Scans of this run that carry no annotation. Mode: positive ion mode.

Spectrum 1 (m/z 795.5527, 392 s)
strong (>30%): 537.388 795.543
medium (5-30%): 277.094 381.846 396.863 419.194 504.978 524.840 532.735 538.389 539.387 540.772 589.950 793.387

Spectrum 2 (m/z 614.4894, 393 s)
strong (>30%): 117.094 142.926 168.943 177.106 189.044 236.986 298.195 300.865 331.794 368.349 372.073 396.284 537.390 610.714

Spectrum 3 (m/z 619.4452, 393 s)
strong (>30%): 619.437
medium (5-30%): 134.996 437.226 577.356
weak (<5%): 196.941 236.006 329.109 360.327 376.042 450.335 554.146 572.775 578.336 616.383

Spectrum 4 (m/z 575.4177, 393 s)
strong (>30%): 575.412
weak (<5%): 240.136 289.068 311.258 316.317 335.079 361.359 395.219 527.781 537.330 541.115 547.569 572.008 573.415

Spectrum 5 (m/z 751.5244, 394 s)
strong (>30%): 128.947 132.994 156.973 327.937 345.133 347.199 347.886 351.179 400.173 410.140 537.117 548.804 569.350 626.769

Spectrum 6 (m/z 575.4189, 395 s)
strong (>30%): 133.061 133.983 143.016 237.013 271.956 290.145 312.108 372.169 379.946 393.205 437.445 548.580 569.164 573.823

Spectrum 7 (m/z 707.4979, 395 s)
strong (>30%): 707.495
medium (5-30%): 154.177 157.097 184.888 323.909 340.317 376.161 390.170 537.384 537.454 538.403 619.326 619.410 705.927

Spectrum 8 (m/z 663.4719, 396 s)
strong (>30%): 663.463
medium (5-30%): 73.098 184.889 240.961 252.885 274.922 323.197 354.023 375.969 383.150 538.368 607.403 617.174 661.392

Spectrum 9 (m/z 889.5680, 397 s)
strong (>30%): 376.311 537.388 538.402
medium (5-30%): 242.809 318.871 371.148 373.262 376.243 385.706 536.403 547.062 643.689 761.974 886.996

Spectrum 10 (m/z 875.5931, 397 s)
strong (>30%): 361.180 362.180 537.393 538.395
medium (5-30%): 158.969 191.122 220.995 276.131 362.211 370.198 464.034 520.990 542.046 664.205

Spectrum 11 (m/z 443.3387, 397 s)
strong (>30%): 108.082 144.116 149.858 157.072 162.946 196.115 208.231 216.981 223.065 261.131 393.149 404.460 411.176 419.170

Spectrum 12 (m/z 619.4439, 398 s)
strong (>30%): 619.436
medium (5-30%): 107.050 164.918 184.889 199.052 222.943 240.965 293.017 322.131 372.169 416.265 545.796 577.330 591.391

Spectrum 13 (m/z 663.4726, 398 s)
strong (>30%): 159.107 199.044 310.198 439.191 551.316 663.479
medium (5-30%): 121.061 145.071 251.046 280.964 435.291 595.585 618.901 622.372

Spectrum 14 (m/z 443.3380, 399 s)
strong (>30%): 133.058 157.017 162.126 162.971 192.047 241.109 244.082 261.127 299.757 306.260 354.926 375.995 400.435 439.111

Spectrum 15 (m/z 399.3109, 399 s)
strong (>30%): 108.086 109.123 157.869 217.106 231.190 237.053 258.125 265.065 301.237 301.925 314.899 318.942 357.920 358.139

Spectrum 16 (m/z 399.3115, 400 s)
strong (>30%): 61.002 108.042 115.959 122.077 165.128 222.907 228.189 251.753 258.809 297.755 306.117 313.220 338.176 383.870

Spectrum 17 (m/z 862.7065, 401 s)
strong (>30%): 537.391 538.395
medium (5-30%): 539.392
weak (<5%): 348.287 540.385

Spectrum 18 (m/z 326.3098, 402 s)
strong (>30%): 95.086 107.085 109.100 308.292 309.278
medium (5-30%): 93.069 97.063 98.059 105.070 110.101 111.112 121.099 135.118 310.278

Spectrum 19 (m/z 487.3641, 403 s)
strong (>30%): 121.103 162.096 164.109 198.124 251.864 258.163 270.164 304.055 307.348 338.238 365.301 373.164 438.244 485.358

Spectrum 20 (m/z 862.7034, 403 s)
strong (>30%): 537.394
medium (5-30%): 348.285 538.396 539.395

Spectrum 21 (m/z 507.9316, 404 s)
strong (>30%): 308.322 310.293 321.211 332.224 336.249 345.273 345.772 354.279 364.247 365.255 365.293 382.257 389.216 505.325

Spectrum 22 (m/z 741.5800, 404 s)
strong (>30%): 348.285 349.285
medium (5-30%): 133.086 135.953 213.142 228.056 350.300 368.236 373.052 382.214 411.289 413.260 417.342 421.250

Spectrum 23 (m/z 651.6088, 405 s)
strong (>30%): 121.064 121.099 149.128 233.065 309.277 310.276 311.272 325.157 326.299 329.248 408.742 649.431 649.930
medium (5-30%): 296.904

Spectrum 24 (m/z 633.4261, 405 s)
strong (>30%): 277.094 278.092 307.223 309.196 311.082 326.019 348.288 378.330 504.437 505.792 506.312 536.790 587.395 631.400

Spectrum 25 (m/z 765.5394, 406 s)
strong (>30%): 143.937 226.958 247.220 255.122 262.821 265.960 332.204 337.079 442.802 507.091 537.383 542.746 684.361 703.460

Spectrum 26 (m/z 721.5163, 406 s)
strong (>30%): 721.508
medium (5-30%): 161.101 184.889 202.057 202.887 309.141 355.282 363.060 368.083 375.270 490.234 518.780 685.439 693.335

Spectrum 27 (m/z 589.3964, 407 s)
strong (>30%): 122.113 159.109 191.168 221.143 253.129 336.082 342.284 343.220 510.418 512.308 515.372 544.384 561.395 581.367

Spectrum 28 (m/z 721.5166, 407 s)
strong (>30%): 112.955 129.984 163.106 209.117 248.944 325.882 366.798 374.319 412.801 471.321 525.278 658.161 660.967 700.823

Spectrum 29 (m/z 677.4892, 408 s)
strong (>30%): 677.481
medium (5-30%): 413.262 502.579 538.389 642.730
weak (<5%): 299.013 330.121 438.207 501.776 506.370 510.692 537.369 539.362 613.486

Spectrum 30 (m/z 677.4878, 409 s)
strong (>30%): 90.979 139.074 144.946 165.927 167.083 186.119 224.089 233.092 252.866 349.197 398.888 458.038 489.353 508.697

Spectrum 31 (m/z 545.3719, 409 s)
strong (>30%): 545.365
medium (5-30%): 171.099 223.946 279.139 283.291 289.194 329.102 403.152 407.785 413.193 415.239 484.031 503.258 525.137

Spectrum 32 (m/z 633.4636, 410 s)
strong (>30%): 207.927 232.946 255.115 301.144 315.861 335.780 397.236 398.852 407.151 493.500 527.127 583.350 596.504 630.897

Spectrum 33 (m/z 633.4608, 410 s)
strong (>30%): 633.452
medium (5-30%): 226.943 437.227
weak (<5%): 98.888 252.967 292.081 403.184 409.209 468.012 528.403 552.793 599.307 617.570 631.586

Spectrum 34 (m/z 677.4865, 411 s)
strong (>30%): 116.986 129.076 166.065 220.971 271.172 306.860 333.115 375.058 405.129 429.287 441.225 460.358 481.268 603.118

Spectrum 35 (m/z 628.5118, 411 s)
strong (>30%): 133.081 133.102 177.112 221.137 250.183 265.159 268.877 299.086 301.139 313.196 348.294 360.210 459.978 597.399

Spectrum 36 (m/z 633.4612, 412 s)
strong (>30%): 122.097 164.920 225.183 437.249 453.766 473.223 492.784 514.224 530.435 537.403 553.050 559.618 591.473 610.010

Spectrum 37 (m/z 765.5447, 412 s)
strong (>30%): 101.061 161.987 182.991 184.886 247.138 249.145 250.172 309.109 439.215 450.275 521.275 537.398 544.764 760.435

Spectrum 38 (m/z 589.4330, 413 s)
strong (>30%): 589.425
medium (5-30%): 258.147 329.326 333.242 339.187 393.192 409.137 524.280 539.819 584.904 587.381
weak (<5%): 376.266 545.365 547.402

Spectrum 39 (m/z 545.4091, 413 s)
strong (>30%): 102.985 131.082 186.125 219.176 220.939 251.103 252.880 329.099 329.124 350.195 383.267 445.134 447.653 452.471

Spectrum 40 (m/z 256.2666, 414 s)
strong (>30%): 95.084 99.958 100.063 125.115 130.120 158.154 171.106 186.043 203.086 210.134 212.141 212.864 227.120 227.150

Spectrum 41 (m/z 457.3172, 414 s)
strong (>30%): 457.313
medium (5-30%): 136.076 161.021 167.077 225.139 227.069 239.911 284.193 292.098 295.192 311.139 382.289 414.250 436.085

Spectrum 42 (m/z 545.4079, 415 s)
strong (>30%): 545.402
medium (5-30%): 240.090 481.853 493.974
weak (<5%): 110.111 132.080 140.137 171.063 261.136 329.251 349.174 457.370 505.193 525.502

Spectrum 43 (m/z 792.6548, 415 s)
strong (>30%): 537.393
medium (5-30%): 140.887 279.795 286.884 299.003 379.307 386.829 431.687 499.777 511.345 538.401 539.391 623.078 763.706

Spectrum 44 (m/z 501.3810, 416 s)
strong (>30%): 501.376
weak (<5%): 121.044 134.059 167.909 180.999 193.064 222.127 260.831 305.159 324.813 365.221 392.439 487.818 499.270

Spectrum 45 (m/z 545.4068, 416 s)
strong (>30%): 155.076 168.082 228.842 229.141 248.229 272.012 349.212 355.013 357.330 402.817 414.205 450.090 473.237 489.772

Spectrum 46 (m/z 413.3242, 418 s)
strong (>30%): 413.321
medium (5-30%): 137.128 160.819 172.116 173.123 181.047 194.077 240.192 262.225 308.893 355.133 371.141 395.339 411.270

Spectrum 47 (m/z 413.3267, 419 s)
strong (>30%): 126.081 160.100 163.027 208.183 217.110 218.111 222.997 256.204 278.973 301.027 313.112 321.667 333.798 400.981

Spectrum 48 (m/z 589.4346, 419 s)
strong (>30%): 72.080 103.052 184.891 206.100 215.033 216.981 248.834 361.140 382.900 393.180 405.345 427.236 452.263 462.731

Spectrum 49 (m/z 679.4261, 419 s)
strong (>30%): 677.452 679.430
medium (5-30%): 150.100 203.097 323.182 372.238 392.809 419.206 495.253 537.392 551.101 580.781 643.381 677.428

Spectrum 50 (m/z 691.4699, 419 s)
strong (>30%): 691.466
medium (5-30%): 86.877 175.124 220.176 220.942 336.951 378.861 437.283 455.668 479.057 521.312 560.914 653.299 663.415

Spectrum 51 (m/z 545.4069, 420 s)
strong (>30%): 545.401
medium (5-30%): 119.085 128.002 132.983 133.062 208.921 311.159 327.143 383.761 427.248 440.138 455.779 463.228 508.257

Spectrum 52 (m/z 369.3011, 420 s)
strong (>30%): 130.154 198.135 205.044 284.287 288.270 290.817 293.263 294.184 306.229 306.772 309.008 312.333 324.224 325.146

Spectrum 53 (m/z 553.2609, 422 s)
strong (>30%): 117.957 177.824 178.094 198.124 229.098 237.096 320.811 329.146 333.369 409.168 420.191 467.311 529.790 551.353

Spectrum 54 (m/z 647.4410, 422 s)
strong (>30%): 155.036 182.899 244.879 268.808 276.200 365.115 416.217 538.387 553.777 602.439 642.790 644.376 644.452 645.376

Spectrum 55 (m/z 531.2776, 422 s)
strong (>30%): 107.025 107.964 119.084 133.065 175.053 187.916 247.211 263.126
medium (5-30%): 117.070 120.095 305.213 446.264 487.339 529.368

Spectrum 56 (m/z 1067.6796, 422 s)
strong (>30%): 553.256 554.253
medium (5-30%): 164.083 194.024 407.347 417.236 419.183 477.751 513.160 537.390 548.129 553.347 555.262 581.948

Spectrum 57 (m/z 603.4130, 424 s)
strong (>30%): 603.405
medium (5-30%): 144.929 173.999 174.138 253.744 266.240 454.051 477.142 500.667 513.115 557.398 595.862 601.321 601.385

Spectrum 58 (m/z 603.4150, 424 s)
strong (>30%): 167.070 173.097 208.143 230.858 273.225 322.175 489.393 495.812 515.359 539.395 557.404 558.396 581.382 590.865

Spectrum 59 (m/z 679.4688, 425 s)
strong (>30%): 98.104 158.967 183.029 235.124 366.905 384.874 496.268 538.395 543.252 552.342 594.334 608.407 677.442 677.479

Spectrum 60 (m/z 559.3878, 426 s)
strong (>30%): 151.109 182.900 228.138 236.135 253.842 258.848 298.233 356.883 434.366 443.335 479.323 557.347 557.427 557.638

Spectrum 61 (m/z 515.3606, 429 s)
strong (>30%): 515.355
medium (5-30%): 105.001 115.020 129.989 136.069 143.016 166.951 313.122 318.771 323.222 339.169 453.339 513.250 513.411

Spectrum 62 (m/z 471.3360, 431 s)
strong (>30%): 226.131 253.126 257.201 265.159 278.125 352.179 353.121 363.037 381.103 413.249 434.901 435.333 460.012 469.322

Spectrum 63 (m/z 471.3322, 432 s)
strong (>30%): 471.333
medium (5-30%): 137.137 159.047 161.984 166.163 174.069 184.892 211.093 231.136 273.110 278.159 324.300 378.148 428.285

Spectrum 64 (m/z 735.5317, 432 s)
strong (>30%): 193.091 221.987 222.154 243.939 248.935 251.233 273.097 393.192 402.821 419.121 465.368 537.399 570.334 733.430

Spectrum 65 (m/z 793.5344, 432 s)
strong (>30%): 527.721 793.527
medium (5-30%): 107.966 147.918 177.113 219.164 263.131 301.217 320.127 321.235 477.851 769.845 789.608 790.486

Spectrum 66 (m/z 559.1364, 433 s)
strong (>30%): 123.038 126.052 132.080 151.971 207.104 219.902 264.172 313.826 335.145 354.266 371.204 515.421 519.354 555.370

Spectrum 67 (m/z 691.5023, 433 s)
strong (>30%): 691.496
medium (5-30%): 128.947 175.140 196.929 201.130 238.075 284.810 315.132 328.781 366.093 385.163 389.880 514.247 578.060

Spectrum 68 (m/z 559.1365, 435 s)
strong (>30%): 115.959 158.964 184.888 223.056 227.042 238.837 319.109 352.702 361.908 452.272 469.357 483.300 529.369 557.345

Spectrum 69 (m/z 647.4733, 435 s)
strong (>30%): 647.471
medium (5-30%): 134.999 187.095 233.174 306.902 309.207 349.774 386.167 484.373 536.882 572.032 630.357 631.182 645.397

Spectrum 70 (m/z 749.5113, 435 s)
strong (>30%): 749.505
medium (5-30%): 115.071 135.006 179.105 236.992 252.863 255.933 304.080 347.789 493.337 524.357 538.390 584.384 637.749

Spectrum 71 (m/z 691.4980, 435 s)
strong (>30%): 128.044 242.006 301.146 303.120 304.289 360.327 362.295 415.697 503.070 508.141 607.379 679.013 688.433 691.494

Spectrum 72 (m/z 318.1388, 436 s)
strong (>30%): 114.009 116.007 133.100 141.022 142.027
medium (5-30%): 82.077 105.070 106.131 112.102 143.019 160.110 161.096 176.099 219.250

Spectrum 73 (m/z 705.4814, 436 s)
strong (>30%): 705.481
medium (5-30%): 146.082 170.104 184.878 228.993 351.220 371.237 386.042 396.118 421.226 495.280 551.318 658.473 668.516

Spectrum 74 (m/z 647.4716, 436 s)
strong (>30%): 116.069 117.094 123.113 153.124 172.921 200.969 227.090 354.383 362.253 364.712 448.875 449.234 488.838 603.418

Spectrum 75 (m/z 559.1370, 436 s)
strong (>30%): 216.017 217.929 253.883 259.130 283.261 330.201 361.330 421.275 427.285 459.223 482.286 506.092 530.207 557.432

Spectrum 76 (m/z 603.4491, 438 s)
strong (>30%): 149.080 174.143 204.973 207.253 213.942 280.157 375.270 387.157 473.306 505.332 541.786 561.362 566.770 570.823

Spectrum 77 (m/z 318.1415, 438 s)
strong (>30%): 141.018
medium (5-30%): 114.011 116.009 122.091 123.998 131.080 144.011 161.091 167.005 178.126 219.114 232.864 249.108 262.205

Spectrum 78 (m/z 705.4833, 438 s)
strong (>30%): 139.074 155.066 208.036 367.190 383.126 384.132 407.291 437.229 439.192 442.128 504.665 567.362 632.833 690.001

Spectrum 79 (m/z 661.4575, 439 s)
strong (>30%): 383.144 439.201 495.258 551.332
medium (5-30%): 109.102 327.079 447.291 496.273 550.746 558.414 629.368 658.426 658.445 659.607

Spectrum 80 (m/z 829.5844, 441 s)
strong (>30%): 755.498 756.509
medium (5-30%): 180.948 219.174 222.979 513.278 593.039 716.436 717.441 718.442 754.477 773.514 827.582 829.573

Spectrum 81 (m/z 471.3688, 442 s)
strong (>30%): 250.062 306.123 362.185 471.365
medium (5-30%): 117.068 156.019 184.889 203.151 305.860 307.136 315.157 363.185 418.245 469.373

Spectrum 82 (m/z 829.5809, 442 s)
strong (>30%): 353.286 496.294 715.414 715.432 717.469 754.505 755.497 756.499 757.478 773.514 813.562
medium (5-30%): 251.040 368.171 687.432

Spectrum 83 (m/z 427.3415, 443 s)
strong (>30%): 427.337
medium (5-30%): 103.118 132.083 158.964 159.022 173.076 184.893 230.154 249.133 253.079 294.106 313.161 316.130 420.218

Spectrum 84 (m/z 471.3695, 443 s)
strong (>30%): 184.884 250.062 306.121 362.189
medium (5-30%): 133.100 163.137 217.093 230.175 238.106 269.073 273.153 299.190 310.118 469.353

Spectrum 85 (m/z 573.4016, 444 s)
strong (>30%): 573.394
medium (5-30%): 135.041 151.092 158.814 215.106 216.905 255.195 383.248 432.274 503.343 569.855 570.839 571.414 571.457

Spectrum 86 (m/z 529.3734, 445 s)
strong (>30%): 529.373
medium (5-30%): 184.892 197.086 250.174 251.906 287.842 327.232 329.822 367.187 384.262 431.203 526.397 527.293 527.809

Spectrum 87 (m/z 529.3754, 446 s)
strong (>30%): 529.370
medium (5-30%): 143.007 217.078 250.073 313.214 318.122 320.818 323.222 381.352 443.343 457.247 482.369 483.296 484.571

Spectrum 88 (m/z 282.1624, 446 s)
strong (>30%): 183.068 197.078 226.097 282.161
medium (5-30%): 105.027 117.044 120.055 169.082 180.077 181.093 183.102 220.085 227.096 238.090

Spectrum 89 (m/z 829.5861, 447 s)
strong (>30%): 115.076 165.108 355.095 362.769 402.937 458.256 581.401 581.703 613.250 687.432 717.444 755.508 756.499 757.511

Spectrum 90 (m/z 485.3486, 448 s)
strong (>30%): 485.343
medium (5-30%): 184.886 226.170 268.078 274.800 279.096 285.103 293.161 297.199 314.928 320.141 347.240 439.354 483.364

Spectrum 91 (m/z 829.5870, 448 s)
strong (>30%): 439.187 685.458 686.419 717.412 755.503 756.517 829.597
medium (5-30%): 205.087 219.053 226.946 236.150 255.071 718.425 774.477

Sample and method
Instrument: maXis
Preparation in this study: Stock compounds (10 mM DMSO) pooled per row into methanol, diluted to 10 µM; Kinetex C18 column, 7 min water-acetonitrile gradient with 0.1% formic acid; Bruker maXis qTOF, positive ESI, data-dependent MS/MS.
Dose: 10 µM
Run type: standard
Extract: methanol
Dataset: NIH Pharmacologically Active Library
MassIVE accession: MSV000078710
